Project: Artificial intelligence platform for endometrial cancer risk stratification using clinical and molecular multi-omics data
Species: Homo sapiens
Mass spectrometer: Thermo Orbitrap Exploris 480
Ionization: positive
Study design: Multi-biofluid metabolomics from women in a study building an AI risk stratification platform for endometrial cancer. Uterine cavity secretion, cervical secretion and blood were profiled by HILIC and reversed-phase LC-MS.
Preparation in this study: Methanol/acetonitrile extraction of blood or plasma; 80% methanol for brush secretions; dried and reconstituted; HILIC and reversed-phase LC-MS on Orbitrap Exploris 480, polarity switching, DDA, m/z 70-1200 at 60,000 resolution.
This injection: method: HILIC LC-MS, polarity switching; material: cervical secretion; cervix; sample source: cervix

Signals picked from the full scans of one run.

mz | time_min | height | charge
177.044 | 2.70 | 7.2e5 | -
712.068 | 2.70 | 6.9e5 | -
819.739 | 2.70 | 4.9e5 | -
370.735 | 2.70 | 4.3e5 | -
726.541 | 2.71 | 1.9e6 | 1
740.463 | 2.71 | 1.7e6 | 1
202.217 | 2.71 | 1.1e6 | -
151.116 | 2.71 | 9.4e5 | -
87.064 | 2.71 | 9.0e5 | -
821.069 | 2.71 | 5.8e5 | -
980.746 | 2.71 | 4.7e5 | -
444.056 | 2.71 | 4.5e5 | -
822.539 | 2.71 | 4.0e5 | -
818.408 | 2.71 | 3.6e5 | -
536.859 | 2.71 | 3.2e5 | -
814.629 | 2.72 | 2.5e6 | 1
86.953 | 2.72 | 1.9e6 | -
541.213 | 2.72 | 1.7e6 | 1
800.652 | 2.72 | 1.3e6 | -
85.623 | 2.72 | 9.6e5 | -
827.671 | 2.72 | 8.4e5 | 1
364.261 | 2.72 | 7.2e5 | -
461.266 | 2.72 | 5.0e5 | -
127.050 | 2.72 | 4.7e5 | -
232.255 | 2.72 | 4.4e5 | -
113.071 | 2.72 | 2.5e5 | -
714.065 | 2.73 | 1.1e6 | -
283.202 | 2.73 | 5.5e5 | -
908.742 | 2.73 | 5.1e5 | -
245.077 | 2.73 | 5.0e5 | -
85.735 | 2.73 | 5.0e5 | -
909.623 | 2.73 | 5.0e5 | -
555.056 | 2.73 | 4.1e5 | -
539.207 | 2.73 | 3.8e5 | -
85.076 | 2.73 | 3.4e5 | -
840.644 | 2.73 | 3.3e5 | -
279.094 | 2.73 | 3.2e5 | -
790.533 | 2.73 | 2.8e5 | -
283.175 | 2.73 | 2.7e5 | -
285.047 | 2.74 | 4.5e5 | -
87.401 | 2.75 | 2.7e6 | -
87.177 | 2.75 | 2.4e6 | -
84.081 | 2.75 | 1.9e6 | -
87.288 | 2.75 | 1.1e6 | -
775.602 | 2.75 | 7.6e5 | -
195.142 | 2.75 | 7.0e5 | -
87.625 | 2.75 | 5.9e5 | -
114.091 | 2.75 | 4.2e5 | -
623.503 | 2.75 | 3.8e5 | -
87.512 | 2.76 | 1.3e6 | -
132.102 | 2.76 | 1.3e6 | -
722.510 | 2.76 | 7.1e5 | -
85.847 | 2.76 | 5.4e5 | -
822.596 | 2.76 | 5.0e5 | -
74.060 | 2.76 | 4.6e5 | -
816.641 | 2.76 | 4.4e5 | -
728.559 | 2.77 | 2.0e6 | 1
716.558 | 2.77 | 1.2e6 | -
168.032 | 2.77 | 9.2e5 | -
945.651 | 2.77 | 6.6e5 | 2
337.274 | 2.77 | 6.3e5 | -
829.519 | 2.77 | 6.2e5 | -
208.118 | 2.77 | 5.1e5 | -
558.873 | 2.77 | 4.8e5 | -
559.509 | 2.77 | 4.1e5 | -
189.644 | 2.77 | 3.3e5 | -
454.203 | 2.77 | 3.2e5 | -
700.527 | 2.78 | 2.6e6 | 1
229.929 | 2.78 | 2.4e6 | -
372.972 | 2.78 | 1.9e6 | -
784.491 | 2.78 | 1.9e6 | 1
211.996 | 2.78 | 1.6e6 | -
148.004 | 2.78 | 1.5e6 | -
82.733 | 2.78 | 1.3e6 | -
404.920 | 2.78 | 1.3e6 | -
774.594 | 2.78 | 1.2e6 | -
770.569 | 2.78 | 1.2e6 | 1
764.522 | 2.78 | 1.2e6 | 1
227.970 | 2.78 | 1.0e6 | -
244.080 | 2.78 | 8.9e5 | -
445.186 | 2.78 | 8.5e5 | -
547.964 | 2.78 | 7.8e5 | -
599.503 | 2.78 | 7.8e5 | -
563.938 | 2.78 | 7.8e5 | -
82.844 | 2.78 | 6.6e5 | -
180.033 | 2.78 | 5.9e5 | -
674.510 | 2.78 | 4.5e5 | -
522.843 | 2.78 | 4.4e5 | -
247.094 | 2.78 | 4.3e5 | -
626.521 | 2.78 | 3.4e5 | -
294.243 | 2.78 | 3.0e5 | -
702.540 | 2.80 | 3.0e6 | 1
84.621 | 2.80 | 2.0e6 | -
730.574 | 2.80 | 1.3e6 | 1
933.562 | 2.80 | 1.1e6 | -
86.097 | 2.80 | 1.1e6 | -
339.289 | 2.80 | 1.1e6 | -
81.395 | 2.80 | 1.0e6 | -
82.957 | 2.80 | 7.1e5 | -
490.243 | 2.80 | 6.6e5 | -
602.523 | 2.80 | 6.5e5 | -
714.544 | 2.80 | 5.7e5 | -
84.733 | 2.80 | 5.1e5 | -
581.388 | 2.80 | 4.9e5 | -
266.285 | 2.80 | 4.7e5 | -
564.359 | 2.80 | 4.6e5 | -
84.062 | 2.80 | 4.4e5 | -
625.519 | 2.80 | 4.2e5 | -
850.669 | 2.80 | 4.2e5 | -
83.068 | 2.80 | 4.1e5 | -
757.594 | 2.80 | 3.7e5 | -
587.539 | 2.80 | 3.5e5 | -
320.295 | 2.81 | 2.5e6 | 1
742.536 | 2.81 | 1.9e6 | 1
166.072 | 2.81 | 1.8e6 | -
768.551 | 2.81 | 1.7e6 | 1
651.121 | 2.81 | 1.3e6 | -
577.518 | 2.81 | 1.1e6 | 1
822.540 | 2.81 | 9.9e5 | -
767.539 | 2.81 | 9.1e5 | -
627.102 | 2.81 | 9.0e5 | 3
628.538 | 2.81 | 8.8e5 | -
955.544 | 2.81 | 7.9e5 | -
957.556 | 2.81 | 7.6e5 | -
717.563 | 2.81 | 6.7e5 | -
88.076 | 2.81 | 6.6e5 | -
544.857 | 2.81 | 6.2e5 | 2
129.066 | 2.81 | 6.0e5 | -
690.542 | 2.81 | 5.6e5 | -
86.728 | 2.81 | 5.5e5 | -
137.059 | 2.81 | 5.1e5 | -
663.454 | 2.81 | 4.7e5 | -
794.567 | 2.81 | 4.0e5 | -
967.663 | 2.81 | 4.0e5 | -
605.550 | 2.82 | 2.7e6 | 1
331.205 | 2.82 | 2.1e6 | 1
718.537 | 2.82 | 1.6e6 | 1
824.555 | 2.82 | 1.5e6 | -
176.074 | 2.82 | 1.3e6 | -
620.404 | 2.82 | 1.2e6 | 2
740.522 | 2.82 | 1.1e6 | -
106.086 | 2.82 | 1.0e6 | -
766.535 | 2.82 | 9.8e5 | -
778.535 | 2.82 | 9.2e5 | -
820.526 | 2.82 | 8.1e5 | -
561.524 | 2.82 | 8.0e5 | -
81.619 | 2.82 | 7.9e5 | -
706.577 | 2.82 | 7.6e5 | -
636.445 | 2.82 | 7.3e5 | 3
776.576 | 2.82 | 6.9e5 | -
282.279 | 2.82 | 5.9e5 | -
733.515 | 2.82 | 4.7e5 | -
80.066 | 2.82 | 4.1e5 | -
738.505 | 2.82 | 4.0e5 | -
257.114 | 2.83 | 2.7e6 | 1
754.536 | 2.83 | 2.2e6 | 1
701.561 | 2.83 | 2.2e6 | -
770.511 | 2.83 | 1.6e6 | 1
575.503 | 2.83 | 1.4e6 | -
601.519 | 2.83 | 1.4e6 | -
99.055 | 2.83 | 1.4e6 | -
716.523 | 2.83 | 1.4e6 | 1
604.538 | 2.83 | 1.3e6 | -
800.581 | 2.83 | 9.9e5 | -
651.790 | 2.83 | 9.3e5 | -
704.522 | 2.83 | 7.7e5 | 1
192.123 | 2.83 | 7.7e5 | -
580.886 | 2.83 | 7.6e5 | -
802.594 | 2.83 | 7.2e5 | -
176.128 | 2.83 | 6.5e5 | -
840.519 | 2.83 | 6.4e5 | -
310.201 | 2.83 | 6.3e5 | -
598.390 | 2.83 | 5.6e5 | -
721.480 | 2.83 | 5.4e5 | -
313.155 | 2.83 | 4.3e5 | -
81.731 | 2.83 | 4.2e5 | -
277.068 | 2.83 | 3.9e5 | -
81.507 | 2.83 | 3.9e5 | -
100.039 | 2.83 | 2.9e5 | -
239.176 | 2.83 | 2.5e5 | -
706.538 | 2.84 | 2.7e6 | 1
200.237 | 2.84 | 1.5e6 | -
720.552 | 2.84 | 1.2e6 | 1
392.749 | 2.84 | 1.0e6 | 2
772.522 | 2.84 | 9.3e5 | -
838.510 | 2.84 | 8.4e5 | -
774.600 | 2.84 | 7.8e5 | -
740.559 | 2.84 | 7.1e5 | -
78.175 | 2.84 | 5.6e5 | -
854.484 | 2.84 | 4.1e5 | -
775.567 | 2.84 | 4.1e5 | -
842.523 | 2.84 | 4.0e5 | -
749.529 | 2.84 | 4.0e5 | -
756.592 | 2.84 | 4.0e5 | -
112.896 | 2.85 | 1.6e6 | -
362.151 | 2.85 | 1.3e6 | -
401.262 | 2.85 | 9.4e5 | -
692.558 | 2.85 | 8.3e5 | -
274.274 | 2.85 | 8.0e5 | -
242.285 | 2.85 | 4.0e5 | -
